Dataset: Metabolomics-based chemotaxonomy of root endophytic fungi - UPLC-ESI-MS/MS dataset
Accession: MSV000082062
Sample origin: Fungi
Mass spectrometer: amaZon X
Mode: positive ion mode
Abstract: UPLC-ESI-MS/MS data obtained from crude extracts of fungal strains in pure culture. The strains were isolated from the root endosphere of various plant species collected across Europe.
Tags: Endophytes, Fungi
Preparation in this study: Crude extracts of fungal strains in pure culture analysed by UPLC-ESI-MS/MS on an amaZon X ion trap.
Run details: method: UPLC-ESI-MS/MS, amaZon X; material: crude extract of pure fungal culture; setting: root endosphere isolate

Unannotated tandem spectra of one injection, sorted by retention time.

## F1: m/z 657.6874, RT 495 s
231.996:351;282.967:152;284.011:92;300.990:167;339.087:127;367.026:73;375.190:123;398.165:224;399.105:87;400.070:176;407.960:123;426.083:351;427.100:86;450.903:91;493.147:90;511.194:455;512.201:217;513.109:161;527.116:84;531.112:154;612.253:87;621.353:100;622.338:256;624.099:154;639.317:812;640.292:1000;641.286:472;642.367:118

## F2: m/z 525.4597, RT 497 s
187.053:77;250.772:65;251.918:90;348.990:61;365.897:67;391.928:57;396.928:122;398.062:160;405.928:59;412.022:55;423.084:105;441.868:75;442.407:153;443.007:97;444.960:95;464.053:59;472.209:102;475.084:60;478.928:95;483.165:172;491.086:75;492.079:159;495.116:99;505.709:87;506.093:256;507.089:1000;507.258:137;508.052:411

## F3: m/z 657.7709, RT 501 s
224.966:205;254.960:197;265.998:128;350.953:187;366.794:166;370.282:231;396.969:206;408.959:124;413.991:130;426.016:211;439.772:176;443.085:156;476.011:149;477.029:251;492.915:274;495.032:1000;501.242:196;541.131:134;553.053:142;556.741:159;574.310:176;580.010:302;614.303:168;621.094:184;638.280:252;639.247:532;640.182:620;642.090:180

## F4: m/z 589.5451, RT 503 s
276.990:180;283.897:204;285.022:187;293.022:175;357.835:245;364.084:192;375.053:202;425.397:206;425.904:295;428.835:247;443.137:611;445.006:266;461.087:758;462.209:276;472.959:197;474.085:174;479.058:175;492.959:257;528.285:175;530.084:266;540.147:218;544.160:591;545.167:198;555.272:175;558.023:450;570.185:244;571.259:771;572.130:1000

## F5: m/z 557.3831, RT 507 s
193.835:32;432.118:30;449.794:35;512.895:86;523.872:20;524.921:259;525.887:316;526.872:60;527.867:21;538.917:1000;539.905:297;540.952:96

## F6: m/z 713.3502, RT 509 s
313.179:192;361.084:263;397.170:189;405.022:150;423.954:150;437.997:193;551.031:201;569.243:168;598.009:235;621.241:148;628.213:300;630.180:217;631.214:174;651.221:156;654.264:185;654.741:220;668.109:204;669.216:200;670.301:220;676.252:275;676.969:154;678.199:262;680.308:224;693.359:194;694.331:314;695.235:1000;696.291:787;697.312:309

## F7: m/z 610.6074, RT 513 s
198.103:22;314.071:198;315.078:33;367.020:24;395.009:99;407.024:60;408.003:33;413.081:79;414.079:26;419.045:27;425.092:156;426.078:37;435.032:23;453.125:32;463.047:81;464.199:22;465.121:21;481.119:112;482.089:71;524.166:65;525.196:29;540.224:30;542.147:140;543.138:51;549.176:24;592.261:1000;593.262:400;594.257:51

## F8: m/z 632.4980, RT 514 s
231.879:42;260.209:24;318.945:42;379.991:27;406.962:41;449.179:22;453.025:102;454.089:23;468.048:32;474.974:41;489.305:42;503.113:74;504.182:49;504.966:21;521.144:1000;522.138:389;523.156:50;538.147:22;550.983:31;551.312:30;551.991:28;570.098:36;571.158:26;583.092:40;599.005:41;613.089:85;614.030:27;615.180:33

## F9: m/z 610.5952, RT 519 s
238.147:108;314.173:107;348.022:75;355.053:75;363.053:69;369.803:81;399.116:102;404.976:71;413.053:101;414.022:75;419.035:85;425.019:276;436.134:81;461.991:70;463.054:138;468.107:107;482.348:109;504.148:99;521.977:77;523.101:82;532.999:75;534.023:109;542.082:84;573.326:87;592.201:1000;593.210:450;594.169:266;594.744:79

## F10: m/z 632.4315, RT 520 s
239.022:151;263.960:138;313.982:168;321.240:192;342.119:173;453.060:249;487.984:219;503.205:399;508.139:174;519.057:169;520.158:241;521.074:865;521.282:280;522.198:264;522.806:246;523.242:161;549.023:338;551.109:252;554.991:176;565.051:239;565.493:150;586.290:219;590.213:271;613.101:354;614.128:310;615.371:1000;616.252:366;619.147:166

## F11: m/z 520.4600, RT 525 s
183.949:1000;185.001:68;502.144:726;503.118:224

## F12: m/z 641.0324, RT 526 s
260.893:88;305.803:89;334.931:78;348.907:90;367.911:82;389.809:89;406.958:177;409.049:204;429.011:159;495.175:385;496.145:129;511.152:96;513.166:1000;514.090:173;594.240:448;595.156:161;596.247:917;597.258:271;598.210:175;604.072:94;608.263:79;610.178:85;621.231:188;622.308:531;623.269:233;624.232:918;625.255:193;626.276:125

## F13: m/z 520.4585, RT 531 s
183.923:918;184.927:43;257.146:30;266.146:33;315.147:65;357.147:71;362.991:143;363.897:61;364.967:60;384.930:73;387.336:210;439.021:39;447.897:96;473.930:50;501.178:56;502.165:1000;503.109:561;504.458:28

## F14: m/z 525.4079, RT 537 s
164.897:133;193.141:117;218.856:471;255.007:81;268.876:175;298.971:363;314.064:460;380.945:78;383.044:449;384.121:112;394.147:76;416.928:106;422.960:90;432.988:421;443.059:137;449.086:524;460.942:85;461.943:103;465.014:257;473.116:103;474.905:90;476.897:95;478.034:107;481.960:87;493.109:236;507.098:1000;507.887:280;508.163:131

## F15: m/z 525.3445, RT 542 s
218.868:284;226.866:250;247.866:172;255.991:191;298.971:313;300.212:277;315.022:292;332.736:239;333.060:162;381.084:226;382.011:257;383.087:176;393.062:630;423.845:320;441.802:279;442.289:218;450.039:239;451.428:174;457.772:256;482.102:563;491.850:254;492.968:243;493.132:344;495.984:241;505.151:335;507.069:1000;507.997:741;508.181:177

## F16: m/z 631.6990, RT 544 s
214.047:134;220.982:53;231.957:422;275.108:461;276.078:67;282.997:89;313.058:59;318.106:124;331.098:101;334.979:128;349.120:109;355.186:54;372.117:119;376.914:78;400.076:341;402.092:96;467.110:110;483.039:61;485.180:238;486.155:56;549.079:89;595.230:237;596.222:229;612.278:133;613.278:611;614.259:1000;615.242:357;616.307:111

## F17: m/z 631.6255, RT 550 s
196.897:219;213.959:175;268.897:478;306.944:253;318.036:508;324.679:267;326.960:226;349.020:227;353.897:155;399.979:615;401.982:164;409.086:267;415.828:261;450.915:214;517.052:196;573.159:173;583.200:194;595.009:187;596.206:288;597.212:357;599.240:160;610.590:162;612.248:285;613.025:386;613.276:516;613.993:235;614.325:1000;615.241:439

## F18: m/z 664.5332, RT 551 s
329.876:62;412.150:62;420.940:104;424.866:64;427.209:62;493.073:78;495.093:61;516.159:63;537.129:94;543.179:177;551.129:318;552.001:66;552.328:68;553.190:87;584.179:91;602.277:79;606.150:1000;607.205:651;608.190:111;609.369:61;631.183:68;637.378:70;645.180:62;646.221:885;646.630:66;647.244:707;648.113:172;648.340:82

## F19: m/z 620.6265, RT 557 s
212.991:97;270.855:94;277.053:69;277.928:93;309.077:63;320.884:97;322.058:92;334.899:164;348.899:65;350.070:116;420.948:63;432.061:90;448.973:206;450.070:101;491.054:153;502.003:72;521.172:147;522.047:76;548.139:302;575.775:66;589.313:81;593.185:65;601.087:94;602.176:132;602.770:80;603.248:1000;604.288:152;605.296:117

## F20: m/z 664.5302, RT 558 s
217.951:83;335.945:113;336.946:48;337.975:266;354.039:63;355.962:93;449.037:77;450.966:69;467.102:189;468.123:49;489.044:36;507.041:104;508.064:75;551.146:760;552.116:160;553.080:43;564.262:58;565.212:33;592.231:44;607.255:47;620.218:1000;621.235:378;622.208:56;631.241:33;645.192:34;646.288:61;647.232:85;648.299:40

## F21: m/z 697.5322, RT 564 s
322.913:81;360.972:74;440.097:94;467.137:72;482.078:110;483.241:70;550.335:249;551.214:581;552.195:156;553.230:224;567.168:147;568.218:146;569.257:619;570.204:278;571.232:264;582.192:303;636.356:85;650.214:86;652.291:1000;653.329:572;654.307:279;662.279:138;669.395:208;678.213:169;679.321:403;680.288:966;681.284:229;682.344:158

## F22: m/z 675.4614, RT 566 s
214.077:32;215.019:33;231.988:94;282.921:26;283.772:22;301.080:27;380.890:22;405.986:29;507.988:22;511.055:46;512.113:37;527.155:20;546.867:23;599.205:29;614.269:21;622.299:39;629.285:32;639.303:134;640.306:112;641.250:22;642.202:23;656.399:66;657.323:1000;658.276:422;659.299:180;660.376:35

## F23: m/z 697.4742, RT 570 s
324.050:283;333.865:215;339.920:235;398.027:302;432.824:382;434.885:1000;465.211:229;472.053:236;518.022:322;535.400:358;550.268:316;551.131:424;569.185:691;637.157:256;638.269:741;640.178:304;652.293:519;653.409:343;654.377:538;661.272:238;664.256:236;668.118:259;672.803:295;678.444:578;678.953:308;679.227:691;680.251:451;681.304:394

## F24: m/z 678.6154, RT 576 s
351.979:48;369.953:21;465.045:31;480.130:25;503.103:29;507.077:73;508.053:36;565.140:161;566.180:55;592.234:39;598.213:73;606.333:29;620.221:1000;621.210:287;622.210:71;634.284:32;659.348:63;660.284:492;661.246:125;662.252:46

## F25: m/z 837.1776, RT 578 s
402.977:72;499.037:73;507.110:58;509.087:45;529.083:61;530.166:62;545.180:78;547.078:246;548.093:71;590.188:48;625.239:45;655.223:44;656.259:47;671.197:520;672.200:196;673.208:1000;674.225:301;675.233:44;789.207:110;789.380:64;790.336:82;805.235:47;807.310:52;817.296:99;818.382:90;819.364:125;820.310:98;835.390:73

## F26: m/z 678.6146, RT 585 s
218.024:40;267.948:55;335.955:97;337.949:136;351.978:50;367.965:34;369.937:39;376.160:34;449.080:50;481.084:164;507.042:72;507.963:31;532.178:37;533.189:37;534.175:40;551.156:312;552.137:159;565.162:392;566.199:135;620.203:213;621.236:68;634.244:1000;635.192:225;658.922:69;659.360:147;660.311:100;661.213:53;662.267:50

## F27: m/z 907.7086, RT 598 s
327.084:211;384.866:168;437.210:225;465.059:1000;466.121:302;507.023:173;556.961:268;574.366:193;688.107:283;744.116:169;821.353:359;823.550:181;825.210:339;825.836:208;826.221:301;826.465:209;827.636:321;828.671:176;841.428:183;844.469:168;849.407:278;854.040:217;861.867:240;869.963:181;876.268:208;888.200:253;889.269:244;890.347:243

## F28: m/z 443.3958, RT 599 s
138.959:172;144.959:97;160.991:49;166.981:448;167.896:109;195.086:96;218.928:71;228.897:46;231.178:48;260.835:63;263.116:70;264.959:83;276.928:42;301.011:164;315.016:94;324.209:63;325.115:43;326.803:144;346.021:61;381.115:53;405.084:73;413.116:60;414.991:55;423.143:107;423.991:118;425.050:1000;425.993:64;426.181:127

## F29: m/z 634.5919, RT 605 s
190.017:27;217.995:114;236.024:23;307.973:272;308.955:48;325.965:31;336.006:942;337.038:138;337.986:39;353.968:80;384.162:39;421.022:460;421.997:92;423.061:24;439.005:41;449.031:183;450.068:46;467.123:26;521.124:1000;522.105:259;523.134:64;549.158:710;550.102:91;550.314:28;590.269:26;617.307:36;626.217:49;627.169:46

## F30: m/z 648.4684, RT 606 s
218.003:95;249.977:50;308.004:41;322.027:359;323.011:42;336.018:622;337.021:120;339.985:56;350.039:36;354.037:93;362.996:65;435.034:708;436.036:118;449.065:116;450.035:42;453.044:43;463.060:650;464.062:153;479.065:42;521.127:53;535.147:1000;536.154:232;537.136:47;549.160:426;550.153:82;563.173:58;620.218:35;640.314:38
